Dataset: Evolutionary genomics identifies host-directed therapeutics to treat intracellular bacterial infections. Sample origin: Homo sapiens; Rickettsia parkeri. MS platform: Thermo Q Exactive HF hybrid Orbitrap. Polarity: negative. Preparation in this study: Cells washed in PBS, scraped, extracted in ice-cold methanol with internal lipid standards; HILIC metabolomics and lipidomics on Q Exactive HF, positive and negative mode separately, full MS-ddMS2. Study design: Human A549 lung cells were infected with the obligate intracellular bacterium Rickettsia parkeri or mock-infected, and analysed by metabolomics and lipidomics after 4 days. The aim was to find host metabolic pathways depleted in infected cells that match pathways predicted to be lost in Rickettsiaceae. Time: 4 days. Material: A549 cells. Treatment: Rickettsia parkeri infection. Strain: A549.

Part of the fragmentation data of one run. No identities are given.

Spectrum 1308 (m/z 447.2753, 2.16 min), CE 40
strong (>30%): 431.8174 301.8046 148.9251 86.7238 70.2866 63.4773

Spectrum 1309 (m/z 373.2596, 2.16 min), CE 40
strong (>30%): 355.9525 301.7822 288.0172 95.9604 88.0565

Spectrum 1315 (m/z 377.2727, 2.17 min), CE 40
strong (>30%): 301.7944 194.6233 85.2670 70.9353 57.8260 50.0656

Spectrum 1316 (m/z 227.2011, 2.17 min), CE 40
strong (>30%): 227.2012
weak (<5%): 212.8037 123.1411 91.9478 70.0973 57.0332

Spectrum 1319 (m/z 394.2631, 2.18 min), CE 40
strong (>30%): 301.7805 61.9870
medium (5-30%): 382.9163 283.1675 66.0638 56.9255

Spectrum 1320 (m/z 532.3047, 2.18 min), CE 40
strong (>30%): 307.2635 78.9579
medium (5-30%): 301.7994 265.7183 140.0111 86.0208 83.9284

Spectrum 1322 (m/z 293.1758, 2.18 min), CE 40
strong (>30%): 293.1763 236.1046 221.1544 220.1462 193.1584 192.1155
medium (5-30%): 274.8842 249.1862 236.1259 177.0914 136.0884 96.9593 90.0658 71.0127

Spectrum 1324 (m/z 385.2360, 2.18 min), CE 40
strong (>30%): 303.2329
medium (5-30%): 385.2319 301.8063 216.1181 59.0125

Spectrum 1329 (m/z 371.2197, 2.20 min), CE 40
strong (>30%): 303.2336
medium (5-30%): 371.2188 301.7758 245.7413 135.0795 118.9953 67.9415 62.9421

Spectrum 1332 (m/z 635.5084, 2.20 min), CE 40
strong (>30%): 303.2327 301.8015 215.8776
medium (5-30%): 266.1573 241.0885 218.7822 210.1969

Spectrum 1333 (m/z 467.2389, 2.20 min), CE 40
strong (>30%): 385.2364 381.3960 337.9882 303.2320 301.8045 59.0126
medium (5-30%): 422.7797 239.1520 203.8728 108.9415 106.0548

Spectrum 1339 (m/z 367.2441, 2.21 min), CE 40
strong (>30%): 301.7750 253.7993 158.9881 81.9503 77.9265 64.0648 56.9458

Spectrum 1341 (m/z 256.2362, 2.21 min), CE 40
strong (>30%): 256.2365
medium (5-30%): 169.0780 75.0331 55.0038
weak (<5%): 227.8009

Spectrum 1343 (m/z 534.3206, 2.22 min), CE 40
strong (>30%): 115.0389 59.0127
medium (5-30%): 509.6683 493.1277 361.9641 301.7832 274.1660 143.8962 78.9577

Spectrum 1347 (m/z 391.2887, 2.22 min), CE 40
strong (>30%): 59.0125
weak (<5%): 331.2658 301.7772 195.2019 158.1037

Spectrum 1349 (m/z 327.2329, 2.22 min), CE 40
strong (>30%): 327.2322 301.8035 283.2426 62.8993 59.0127

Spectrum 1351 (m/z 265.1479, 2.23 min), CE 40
strong (>30%): 265.1481 96.9589
medium (5-30%): 182.8783 63.0155

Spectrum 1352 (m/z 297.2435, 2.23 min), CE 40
strong (>30%): 297.2420 183.0118
medium (5-30%): 184.0200 97.1179 86.0129

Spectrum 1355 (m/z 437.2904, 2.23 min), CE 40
strong (>30%): 301.7798 59.0127
medium (5-30%): 211.0977 157.9327 146.0274 61.9354

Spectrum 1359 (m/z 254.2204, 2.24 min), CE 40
strong (>30%): 254.2204
medium (5-30%): 61.2485 56.2297 51.4825

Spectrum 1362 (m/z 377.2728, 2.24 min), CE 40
strong (>30%): 318.7816 193.3460 183.6538 156.6583 100.0337 84.6887 78.7873 56.8609

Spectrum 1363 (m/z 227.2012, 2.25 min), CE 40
strong (>30%): 227.2011
weak (<5%): 173.9927 161.8663 100.0381 57.9971 57.0334 55.0708

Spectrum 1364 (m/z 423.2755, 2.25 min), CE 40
strong (>30%): 301.7798 189.4290 120.8502 120.3226 62.8806

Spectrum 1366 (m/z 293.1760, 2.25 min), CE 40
strong (>30%): 293.1773 236.1052 221.1541 220.1471 193.1588 136.0885
medium (5-30%): 249.1864 192.1150 140.1203 96.9590

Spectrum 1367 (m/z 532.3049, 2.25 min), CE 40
strong (>30%): 307.2642 301.7953
medium (5-30%): 494.0161 450.3052 78.9578 76.0695

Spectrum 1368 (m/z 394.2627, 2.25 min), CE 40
strong (>30%): 301.7812 61.9871
medium (5-30%): 387.1678 257.1756 135.0958 58.9982

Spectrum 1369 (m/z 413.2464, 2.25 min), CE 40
strong (>30%): 332.8960 312.1746 301.8008 242.8934 163.9989 59.0124 50.0706

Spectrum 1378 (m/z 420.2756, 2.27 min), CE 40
strong (>30%): 301.8054 272.1389 175.5602 126.3214 113.2241 101.5234 96.6287 96.4416 77.6328 75.7638 53.2700

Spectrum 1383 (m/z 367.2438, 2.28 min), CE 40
strong (>30%): 341.7830 301.7826 247.7890 202.9863 62.9528

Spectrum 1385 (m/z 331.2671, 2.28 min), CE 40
strong (>30%): 331.2673
medium (5-30%): 301.7939 255.5980 238.3517 211.9938 134.7673 130.4886 107.4327 97.2165 85.2871 80.2833 58.7006

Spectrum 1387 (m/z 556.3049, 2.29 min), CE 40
strong (>30%): 331.2614 307.3299 301.7909 265.0957 187.1673 76.0228

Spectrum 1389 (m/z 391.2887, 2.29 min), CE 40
strong (>30%): 59.0126
weak (<5%): 384.4454 331.2682 330.7233 307.6818 301.7841 111.8853

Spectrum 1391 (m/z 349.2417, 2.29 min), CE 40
strong (>30%): 349.2420 96.9589
medium (5-30%): 301.7798 228.8567 140.9518 112.1216

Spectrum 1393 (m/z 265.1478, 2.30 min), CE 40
strong (>30%): 265.1478 96.9588
medium (5-30%): 166.0966
weak (<5%): 211.1021 110.9849 54.0846

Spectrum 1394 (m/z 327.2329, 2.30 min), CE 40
strong (>30%): 327.2306 301.7867 288.1682 247.2465 194.2074 130.8367 99.1322

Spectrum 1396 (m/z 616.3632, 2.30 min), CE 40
strong (>30%): 616.3574 538.1641 512.9900 301.7902 253.8736 197.0804 99.0436

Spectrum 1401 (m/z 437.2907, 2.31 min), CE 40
strong (>30%): 301.7896 59.0128
medium (5-30%): 175.7842 165.8301 75.9763

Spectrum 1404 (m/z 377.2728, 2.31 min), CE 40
strong (>30%): 301.8043 296.4163 160.5033 121.1846 87.9847 84.0723 79.3700 71.7166

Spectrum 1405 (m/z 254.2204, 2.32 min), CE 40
strong (>30%): 254.2209
medium (5-30%): 205.1885 122.1227 108.0755 88.8874 55.0054

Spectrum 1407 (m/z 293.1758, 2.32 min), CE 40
strong (>30%): 293.1773 236.1052 221.1545 220.1461 193.1590 192.1149 136.0879
medium (5-30%): 249.1860 221.1031 177.0918 172.1367 106.1116 96.9588 71.0126 58.9535

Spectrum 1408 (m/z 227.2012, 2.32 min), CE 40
strong (>30%): 227.2013
weak (<5%): 97.1185 61.0090

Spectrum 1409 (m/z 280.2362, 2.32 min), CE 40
strong (>30%): 280.2362
medium (5-30%): 248.6621 239.4271 227.1389 140.8780 109.7012 91.4245 77.6317 51.6574

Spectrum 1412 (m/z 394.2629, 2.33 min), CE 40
strong (>30%): 61.9869
medium (5-30%): 301.8001 53.0900

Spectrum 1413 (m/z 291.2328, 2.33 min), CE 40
strong (>30%): 291.2332
medium (5-30%): 127.0008 59.0127

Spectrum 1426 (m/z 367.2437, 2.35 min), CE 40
strong (>30%): 301.7950 202.9878 201.2428

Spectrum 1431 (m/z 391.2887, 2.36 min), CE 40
strong (>30%): 59.0125
medium (5-30%): 301.7926
weak (<5%): 374.9269 346.9059 234.8272 174.8547 78.0722

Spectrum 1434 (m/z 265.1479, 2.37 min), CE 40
strong (>30%): 265.1479 96.9589
weak (<5%): 108.1392 65.9355

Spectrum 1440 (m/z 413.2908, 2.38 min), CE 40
strong (>30%): 301.7892 59.0126
medium (5-30%): 222.8029 86.9931

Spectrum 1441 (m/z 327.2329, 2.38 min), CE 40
strong (>30%): 327.2352 301.7922 268.3265 168.1381 76.0770

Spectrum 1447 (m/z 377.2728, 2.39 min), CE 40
strong (>30%): 338.5275 230.7873 215.0870 186.9782 55.8535

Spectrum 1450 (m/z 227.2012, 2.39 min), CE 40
strong (>30%): 227.2014
weak (<5%): 217.2724 108.8549 108.0932 89.9821 57.0332

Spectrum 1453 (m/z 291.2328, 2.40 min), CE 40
strong (>30%): 291.2330
medium (5-30%): 234.0963 127.0011 59.0128

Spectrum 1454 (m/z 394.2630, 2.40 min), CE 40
strong (>30%): 301.7866 61.9869
medium (5-30%): 389.4369 327.3031 118.1541 103.9059 54.9453

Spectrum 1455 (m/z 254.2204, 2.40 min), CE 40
strong (>30%): 254.2206
medium (5-30%): 140.8054 111.6025 89.6829 77.6350 56.8922 55.2383 51.7095 50.1876

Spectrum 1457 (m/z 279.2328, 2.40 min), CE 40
strong (>30%): 279.2326
weak (<5%): 59.0126

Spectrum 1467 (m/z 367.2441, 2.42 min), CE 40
strong (>30%): 301.7866 217.0031 59.0128

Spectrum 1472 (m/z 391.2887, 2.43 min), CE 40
strong (>30%): 59.0126
weak (<5%): 122.3418 96.4091 82.3763 54.6380 54.0236 51.3987

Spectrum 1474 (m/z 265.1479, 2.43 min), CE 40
strong (>30%): 265.1474 96.9589
medium (5-30%): 236.8960 178.2074

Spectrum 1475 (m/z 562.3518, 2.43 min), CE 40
strong (>30%): 143.0702
medium (5-30%): 562.3534 301.8029 164.8470 144.9962 73.0247 61.9873 52.0280

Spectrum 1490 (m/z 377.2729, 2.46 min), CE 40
strong (>30%): 301.7802 273.1643 116.1371 93.8955 87.0698
